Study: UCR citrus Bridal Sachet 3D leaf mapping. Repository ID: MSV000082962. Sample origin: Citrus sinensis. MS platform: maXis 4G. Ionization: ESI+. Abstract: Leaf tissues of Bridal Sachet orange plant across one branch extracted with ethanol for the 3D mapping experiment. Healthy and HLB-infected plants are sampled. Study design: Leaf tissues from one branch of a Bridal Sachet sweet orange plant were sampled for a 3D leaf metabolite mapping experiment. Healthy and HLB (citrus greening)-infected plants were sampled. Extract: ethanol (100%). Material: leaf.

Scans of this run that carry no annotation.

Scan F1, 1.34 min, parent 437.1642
strong (>30%): 437.1665
medium (5-30%): 115.0359 159.0330 177.0616 189.0343 191.1259 217.0653 227.0554 274.0704 275.0948 275.1038 287.0304 362.0996 379.1594

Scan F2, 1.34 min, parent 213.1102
strong (>30%): 213.1089
medium (5-30%): 98.9743 107.0809 123.0410 141.0537 142.9568 170.1127 189.0596 190.9905 192.9780 194.0681 197.1133 206.0967 207.0526

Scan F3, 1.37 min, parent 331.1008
strong (>30%): 105.0317 297.0573 331.1003
medium (5-30%): 106.0329 123.0437 149.0541 169.1199 172.1357 174.0793 193.0381 266.9973 273.0866 311.1122 314.1465

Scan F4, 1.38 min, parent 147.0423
strong (>30%): 119.0489 147.0428
medium (5-30%): 91.0470 97.0217 111.0777 128.9466 133.0472 145.0284
weak (<5%): 142.9961

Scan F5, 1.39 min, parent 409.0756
strong (>30%): 177.0534 233.0276 409.0791
medium (5-30%): 136.0586 145.0280 162.0453 178.0585 199.0336 207.0122 261.1105 262.9996 388.0312 391.2008 407.1599

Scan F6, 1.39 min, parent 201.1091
strong (>30%): 201.1084
medium (5-30%): 123.0780 131.0729 134.9960 158.9616 176.9736

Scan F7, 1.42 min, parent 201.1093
strong (>30%): 201.1106
medium (5-30%): 131.9707 149.0121 151.0715 152.0574 155.9731 157.0075 161.0130 163.0502 169.0214 175.9979 176.9743 177.0030 184.0628

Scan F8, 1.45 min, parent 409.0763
strong (>30%): 409.0773
medium (5-30%): 177.0584 199.0355 232.0630 233.0281 234.0343 259.1160 260.1136 261.1067 261.1273 266.9910 349.1978 407.1891
weak (<5%): 178.0671

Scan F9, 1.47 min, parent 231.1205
strong (>30%): 231.1207
medium (5-30%): 109.0258 130.0246 132.0442 173.0400 177.0548 179.9805 182.0880 186.0248 188.1080 203.1450 211.0096 211.0503 223.0509

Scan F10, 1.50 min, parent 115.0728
strong (>30%): 97.0613 115.0728
weak (<5%): 90.9408 98.0443 98.0663

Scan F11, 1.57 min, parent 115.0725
strong (>30%): 97.0616 115.0726
weak (<5%): 75.0204 90.9387

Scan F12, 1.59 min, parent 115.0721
strong (>30%): 97.0620 115.0728
medium (5-30%): 79.0469 100.9399
weak (<5%): 108.9546

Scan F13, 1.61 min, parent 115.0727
strong (>30%): 115.0721
medium (5-30%): 75.0142 85.0635 89.9337 91.9410 97.0210 97.0597 100.9430 103.0470 104.0272

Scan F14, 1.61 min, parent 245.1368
strong (>30%): 245.1344
medium (5-30%): 86.0926 107.0809 109.0977 119.0803 132.1142 147.0434 185.0876 213.0156 217.0511 221.9894 223.0887 226.1461
weak (<5%): 176.0634

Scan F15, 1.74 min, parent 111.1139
strong (>30%): 111.1141
medium (5-30%): 87.0002 96.0055 97.0095 99.9390

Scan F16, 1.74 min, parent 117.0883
strong (>30%): 75.0217 94.9391

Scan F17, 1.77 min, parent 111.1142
strong (>30%): 111.1133
medium (5-30%): 83.0813 86.9998 96.0053
weak (<5%): 88.0019 98.0023 99.0100 105.0108

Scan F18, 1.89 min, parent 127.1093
strong (>30%): 109.0992 127.1090
medium (5-30%): 110.1047

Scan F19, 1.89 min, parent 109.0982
strong (>30%): 87.0002 109.0987
medium (5-30%): 81.0677 86.0040 96.0057 99.9463

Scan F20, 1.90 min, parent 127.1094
strong (>30%): 109.0984 127.1101
medium (5-30%): 85.0575 110.0625 110.1065

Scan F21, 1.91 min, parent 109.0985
strong (>30%): 87.0003 109.0985
medium (5-30%): 81.0635 97.5115 98.5073

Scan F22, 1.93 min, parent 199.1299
strong (>30%): 199.1318
medium (5-30%): 127.0740 128.0753 157.0236 173.0951 175.9775 183.1437
weak (<5%): 111.0188 147.0628

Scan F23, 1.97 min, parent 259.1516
strong (>30%): 259.1523
medium (5-30%): 93.0678 116.9791 123.1122 157.9534 177.0036 205.9844 217.0695 234.0332 238.0727 241.0759
weak (<5%): 212.0296

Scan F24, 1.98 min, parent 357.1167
strong (>30%): 357.1184
medium (5-30%): 97.0229 117.0879 127.0379 129.0536 147.1064 150.0985 163.0716 176.0777 242.9822 308.8981 313.1641 319.1035 341.2148

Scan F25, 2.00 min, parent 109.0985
strong (>30%): 109.0984
medium (5-30%): 81.0657 86.9992
weak (<5%): 82.9941 88.0014 105.0111 105.0665 107.0827

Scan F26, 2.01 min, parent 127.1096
strong (>30%): 109.0979 127.1093
medium (5-30%): 110.1019
weak (<5%): 81.0701 83.0759 84.9558 109.0300 109.0533

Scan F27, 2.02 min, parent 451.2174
strong (>30%): 451.2146
medium (5-30%): 126.0017 165.0888 167.1011 207.0778 236.9721 260.0947 299.1698 307.1225 329.0663 346.2098 374.2324 393.2156 449.1240

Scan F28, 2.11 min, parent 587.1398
strong (>30%): 455.0969 587.1415
medium (5-30%): 85.0260 91.0526 157.1020 173.0463 239.1700 344.0111 365.0798 388.1828 415.0831 433.0996 437.0880 585.3298

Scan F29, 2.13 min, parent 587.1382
strong (>30%): 587.1423
medium (5-30%): 207.0663 271.0605 313.0685 323.0439 359.0400 369.0265 405.0499 409.1627 437.0888 447.0522 455.1122 585.1177 585.1509

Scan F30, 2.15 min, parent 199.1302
strong (>30%): 199.1305
medium (5-30%): 107.0859 117.0308 149.0088 165.1296 180.1445 186.0913 194.0288
weak (<5%): 163.1101 193.1213

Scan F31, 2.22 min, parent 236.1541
strong (>30%): 173.1005
medium (5-30%): 145.0675 164.0956 174.1016 219.0916
weak (<5%): 95.0468 117.0910 127.1257 161.1213 163.0863 165.0694 172.0916 173.0751 236.1535

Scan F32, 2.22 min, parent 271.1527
strong (>30%): 271.1541
medium (5-30%): 247.0833
weak (<5%): 119.0917 133.0858 148.0847 167.1087 183.0694 185.0584 229.0759 230.0800 232.0426 247.0441 248.0943 252.0768

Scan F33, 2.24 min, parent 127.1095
strong (>30%): 109.0984
medium (5-30%): 110.1021 127.1092
weak (<5%): 81.0652

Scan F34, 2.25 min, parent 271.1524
strong (>30%): 271.1516
weak (<5%): 105.0662 121.0992 125.0387 133.0962 161.1309 197.9932 216.1195 225.0027 240.1070 243.0532 247.0511 247.0884 259.0785

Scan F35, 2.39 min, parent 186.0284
strong (>30%): 158.0230 167.0301 168.0530 186.0276
medium (5-30%): 75.0166 91.0551 93.0353 133.0142 141.0385 141.0867 149.0233 151.0203 167.0532 178.0069

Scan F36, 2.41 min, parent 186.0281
strong (>30%): 75.0199 92.9444 99.0385 113.0444 132.0749 139.1048 158.0268 164.0898 167.0572 168.9932 169.0358 174.0724 181.9496 186.0286

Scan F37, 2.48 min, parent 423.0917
strong (>30%): 423.0935
medium (5-30%): 337.0777 379.1059
weak (<5%): 200.0506 208.0744 245.1638 273.0923 292.0649 296.1080 332.1362 343.6611 366.0965 378.1484 421.2338

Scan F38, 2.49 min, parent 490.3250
strong (>30%): 133.0829 373.0924 473.2940 490.3308
medium (5-30%): 147.1000 149.0947 177.0313 178.1199 209.1496 329.0657 330.0766 383.1147 437.2003 474.2934

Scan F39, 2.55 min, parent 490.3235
strong (>30%): 473.2979 487.2193 490.3271
medium (5-30%): 89.0618 103.0737 133.0804 177.0495 225.1529 324.1321 328.1546 335.1878 373.0974 435.1197 488.2132

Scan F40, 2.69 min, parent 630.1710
strong (>30%): 303.0871 476.1201 627.3615 630.1718
medium (5-30%): 85.0242 129.0516 147.0635 153.0177 304.0940 377.0602 395.0673 449.1501 465.1409 628.3616

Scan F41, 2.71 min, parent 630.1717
strong (>30%): 303.0865 304.0892 465.1403 476.1163 627.3567 628.3581 630.1725
medium (5-30%): 85.0254 129.0556 147.0664 153.0147 177.0564 449.1474 450.1430

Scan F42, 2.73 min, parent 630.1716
strong (>30%): 303.0860 476.1149 627.3561 630.1682
medium (5-30%): 85.0240 129.0515 153.0155 304.0907 331.1030 449.1436 450.1472 465.1469 477.1176 628.3613

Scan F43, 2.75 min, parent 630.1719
strong (>30%): 303.0881 476.1163 627.3589 630.1710
medium (5-30%): 129.0542 153.0174 177.0556 304.0902 377.0587 395.0652 449.1444 465.1406 477.1187 628.3613

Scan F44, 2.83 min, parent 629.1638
strong (>30%): 627.3587
medium (5-30%): 177.0536 301.0736 303.0657 303.0894 449.1486 463.1241
weak (<5%): 85.0414 148.1178 153.0162 195.0190 258.0504 302.0743 306.2547

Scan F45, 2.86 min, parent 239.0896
strong (>30%): 239.0889
medium (5-30%): 135.1004 145.1132 212.0299 221.1472 228.0336
weak (<5%): 230.9804

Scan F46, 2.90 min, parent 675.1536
strong (>30%): 671.3875 672.3902 675.1602
medium (5-30%): 177.0550 207.0658 208.0709 253.0066 329.0869 349.1296 399.0990 633.1418 673.2029 673.2701 673.3952

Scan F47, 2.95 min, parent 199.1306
strong (>30%): 199.1296
medium (5-30%): 107.0785 119.0846 159.9496 183.1464 196.0271

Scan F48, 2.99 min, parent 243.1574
strong (>30%): 243.1606
medium (5-30%): 176.0303 183.1436 201.0010 217.0837 241.1254
weak (<5%): 93.0657 181.1187 185.1361 191.1810

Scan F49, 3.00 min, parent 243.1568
strong (>30%): 243.1590
medium (5-30%): 87.0402 93.0613 97.0258 102.9454 160.0023 222.9791 241.1476

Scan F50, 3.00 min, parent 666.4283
strong (>30%): 666.4319
medium (5-30%): 89.0563 103.0707 177.0556 177.1142 191.1293 347.0868 361.0887 474.1906 615.2535 647.2775 648.2659 649.4029 650.4055

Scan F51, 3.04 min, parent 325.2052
strong (>30%): 117.0882 133.0829 175.1337 309.2284
medium (5-30%): 89.0586 99.0781 103.0663 115.0735 121.0633 177.1061 233.1744 289.1954 308.2187 313.0943

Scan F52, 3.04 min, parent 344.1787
strong (>30%): 344.1811
medium (5-30%): 89.0568 103.0743 151.0831 175.0665 175.0959 177.1079 218.0451 235.0502 253.1651 261.1453 271.8351 329.1950 332.0502

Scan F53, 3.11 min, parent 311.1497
strong (>30%): 121.0993 149.0956 167.1084 293.1415
medium (5-30%): 85.0244 93.0674 107.0849 122.1021 150.0950 201.0119 205.0814 207.1010 245.1296 304.1568

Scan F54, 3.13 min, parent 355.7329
strong (>30%): 89.0561 102.0625 103.0711 124.0778 133.0855 177.1099
medium (5-30%): 146.0916 147.0974 195.1255 241.0227 251.1252 276.1167 283.1856 347.2195

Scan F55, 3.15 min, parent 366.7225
strong (>30%): 96.0614 103.0711 133.0899 145.0277 166.0959 181.0572 191.0092 209.0382 217.1236 231.0561 259.0910 262.1284 270.0103 328.1485

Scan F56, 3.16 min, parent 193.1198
strong (>30%): 193.1166
medium (5-30%): 135.0178 135.0408 139.1428 144.0691 169.1449 175.1289 191.1031
weak (<5%): 137.0916 170.9702 180.0691

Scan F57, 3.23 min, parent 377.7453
strong (>30%): 89.0565 103.0722 133.0826 177.1119
medium (5-30%): 124.0786 155.0962 173.0967 193.1209 195.1180 199.1246 221.1376 286.1450 343.1111 375.2303

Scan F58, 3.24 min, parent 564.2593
strong (>30%): 177.0546 308.0931
medium (5-30%): 145.0268 179.0501 181.0414 193.1233 233.1226 239.1675 289.0657 309.0971 342.0537 409.2454 544.5052 546.2498

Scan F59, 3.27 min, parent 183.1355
strong (>30%): 183.1376
medium (5-30%): 141.9512 159.9660
weak (<5%): 89.9355 93.0493 108.0752 113.9613 123.1167 136.9603 164.1035 167.0651

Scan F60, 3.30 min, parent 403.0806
strong (>30%): 317.0646 352.0601
medium (5-30%): 89.0559 133.0934 207.0590 263.1104 302.0441 318.0209 331.3224 344.1790 363.0716 372.0799 401.1665 403.0793

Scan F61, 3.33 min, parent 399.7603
strong (>30%): 89.0561 103.0714 133.0845
medium (5-30%): 117.0856 144.0695 147.0985 155.0981 162.1031 177.1091 191.1257 199.1230 221.1414 243.1522 347.0752

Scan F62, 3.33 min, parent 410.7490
strong (>30%): 103.0736 133.0837 135.0730 144.0782 147.0983 177.1060 210.1169 217.1295 283.1718 317.0616 402.2299
medium (5-30%): 164.0301 173.1015 188.1021

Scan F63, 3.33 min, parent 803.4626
strong (>30%): 803.4600
medium (5-30%): 195.0641 347.0810 799.5147
weak (<5%): 89.0511 103.0371 134.0822 248.0425 332.0438 349.0775 355.0698 783.4904 800.3549 800.5203

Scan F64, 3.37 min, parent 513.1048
strong (>30%): 337.0555 513.1076
medium (5-30%): 109.0299 133.0826 133.0998 177.0541 199.0336 210.1197 231.1087 233.1275 265.1563 338.0588 358.1089 442.6798

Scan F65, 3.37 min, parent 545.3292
strong (>30%): 545.3344
medium (5-30%): 121.0628 197.0967 217.1592 239.1075 281.1476 342.9779 367.9701 526.4979 536.7419 542.2325 543.2667 543.3148 543.3306

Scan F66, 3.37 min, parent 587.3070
strong (>30%): 587.3083
medium (5-30%): 81.0701 112.0444 135.0731 155.0327 177.0550 266.0639 325.1349 358.0631 365.1292 545.2475 580.5204 585.1595 585.2096

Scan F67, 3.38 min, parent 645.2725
strong (>30%): 645.2817
medium (5-30%): 331.1228 483.2300 643.3474
weak (<5%): 127.0794 163.1448 177.0535 191.0600 259.1009 345.0969 345.2806 377.2892 642.3678 643.2840

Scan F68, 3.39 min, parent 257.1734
strong (>30%): 257.1769
medium (5-30%): 107.0809 123.1156 213.0994 221.0408 221.1519 239.1988

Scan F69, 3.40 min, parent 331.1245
strong (>30%): 250.0939 331.1238
medium (5-30%): 91.0361 92.0103 145.0486 149.0133 156.0345 162.1360 199.0620 219.2072 293.1726 299.1231 322.3296 329.1653

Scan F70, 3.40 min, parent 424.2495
strong (>30%): 103.0713 133.0841 151.0856 177.1115
medium (5-30%): 89.0581 107.0669 147.0977 155.0937 167.0921 173.0956 188.1016 221.1428 243.1527 413.7148

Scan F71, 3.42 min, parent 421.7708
strong (>30%): 89.0559 103.0727 105.0317 133.0817 147.1005 155.0975 177.1106 221.1335 420.2253
medium (5-30%): 144.0769 151.0819 175.0951 397.2365 420.2631

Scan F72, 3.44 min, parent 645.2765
strong (>30%): 645.2755
medium (5-30%): 93.0650 177.0481 204.0749 229.0749 231.1233 236.1341 275.1521 337.2061 377.2712 381.2353 403.0749 605.3262 643.2831

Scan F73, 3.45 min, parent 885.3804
strong (>30%): 885.3791
medium (5-30%): 146.0578 157.0954 185.0940 217.1364 250.1160 261.1288 286.1076 286.1548 295.1281 312.1305 330.1496 331.1122 385.1786

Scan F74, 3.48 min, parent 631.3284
strong (>30%): 631.3338
medium (5-30%): 85.0207 197.1085 215.0619 239.1103 240.9409 365.2687 384.2834 411.1244 495.1855 587.3409 595.2180 627.3373 629.3139

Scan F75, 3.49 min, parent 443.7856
strong (>30%): 89.0566 103.0722 133.0845 177.1111
medium (5-30%): 80.0505 140.0903 147.1005 178.1104 217.1218 235.1516 239.1434 288.0993 441.0735 442.2322

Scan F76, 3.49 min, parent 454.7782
strong (>30%): 89.0572 103.0718 133.0835 151.0830 203.0676 221.1358 232.1345 244.0665 347.1042 361.0723
medium (5-30%): 210.1122 297.0619 298.9239 347.1766

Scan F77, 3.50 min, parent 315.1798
strong (>30%): 315.1787
medium (5-30%): 109.0447 149.0621 177.0512 201.0837 209.0718 238.0625 245.0224 295.1334 305.1501 313.1592 313.1942
weak (<5%): 240.0399 241.0788

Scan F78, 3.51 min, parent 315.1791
strong (>30%): 313.1589 315.1807
medium (5-30%): 106.0338 116.0679 149.0565 175.0556 177.0599 178.0066 255.1737 259.0579 277.2197 293.3294 295.1370 313.2077

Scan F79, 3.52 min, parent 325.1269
strong (>30%): 117.0881 191.1196 211.1387 219.0189 231.0572 235.0880 243.0845 251.1843 256.1336 267.1165 277.9885 285.0578 323.1538
medium (5-30%): 162.9863

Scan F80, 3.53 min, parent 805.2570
strong (>30%): 195.0330 195.0635 497.1458 498.1531
medium (5-30%): 149.0557 153.0154 153.0467 161.0541 179.0328 211.0338 311.0816 313.0735 520.2101 563.1704

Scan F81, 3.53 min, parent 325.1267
strong (>30%): 325.1281
medium (5-30%): 135.1066 136.0826 158.0777 160.0054 160.0358 160.0741 227.0862 238.0764 251.0852 280.1088 290.0752 300.1384 306.1367

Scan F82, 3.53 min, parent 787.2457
strong (>30%): 311.0943 479.1330
medium (5-30%): 85.0255 147.0619 153.0158 207.0642 237.0496 252.0806 263.0978 279.0717 312.0976 355.0784 479.1765 480.1353

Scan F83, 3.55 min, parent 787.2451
strong (>30%): 85.0241 311.0938 479.1357 480.1350
medium (5-30%): 129.0530 252.0815 279.0652 313.0681 355.0699 404.0248 481.1259 483.3164 647.3000 785.3707

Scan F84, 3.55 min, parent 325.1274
strong (>30%): 325.1266
medium (5-30%): 89.0532 135.0594 135.1145 170.1200 191.1239 194.1004 215.0891 227.0957 245.1185 300.1413 301.1439 306.1515 315.1492

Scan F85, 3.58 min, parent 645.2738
strong (>30%): 645.2762
medium (5-30%): 149.0940 177.0544 243.1131 285.1249 303.1415 345.1423 361.2056 379.2157 481.1369 483.2259 484.2269 485.0773 601.2941

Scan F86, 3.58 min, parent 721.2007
strong (>30%): 207.0649
medium (5-30%): 134.1077 175.0399 177.0511 208.0666 291.0938 299.0544 311.1541 376.6735 452.2685 509.1218 575.1755 648.6578 667.1661

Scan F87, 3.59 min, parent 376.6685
strong (>30%): 354.6537 376.6673
medium (5-30%): 107.0486 202.0920 233.8212 244.9340 251.1089 268.1292 280.0977 305.1146 321.1520 353.1145 354.1854 356.2706

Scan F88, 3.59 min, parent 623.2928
strong (>30%): 207.1380 281.1776 299.1865 305.2485
medium (5-30%): 145.0488 177.1231 207.0616 281.1465 282.1730 289.2597 300.1907 307.2602 323.2552 325.2728

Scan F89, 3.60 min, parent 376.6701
strong (>30%): 354.6579 376.6723
medium (5-30%): 178.0718 208.0993 258.1224 259.1288 285.1209 305.1381 314.1428 316.1414 335.1569 355.1590 355.6570 368.1664

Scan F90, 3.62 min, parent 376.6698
strong (>30%): 376.6711
medium (5-30%): 155.0267 223.0032 235.7751 244.1020 250.0968 260.0641 283.1212 284.6888 307.6882 331.8779 341.1488 354.6519 367.6745

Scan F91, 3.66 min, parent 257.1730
strong (>30%): 257.1725
medium (5-30%): 141.1049 172.0886 177.0063 184.9673 241.1079 254.2700
weak (<5%): 99.0768 228.0993
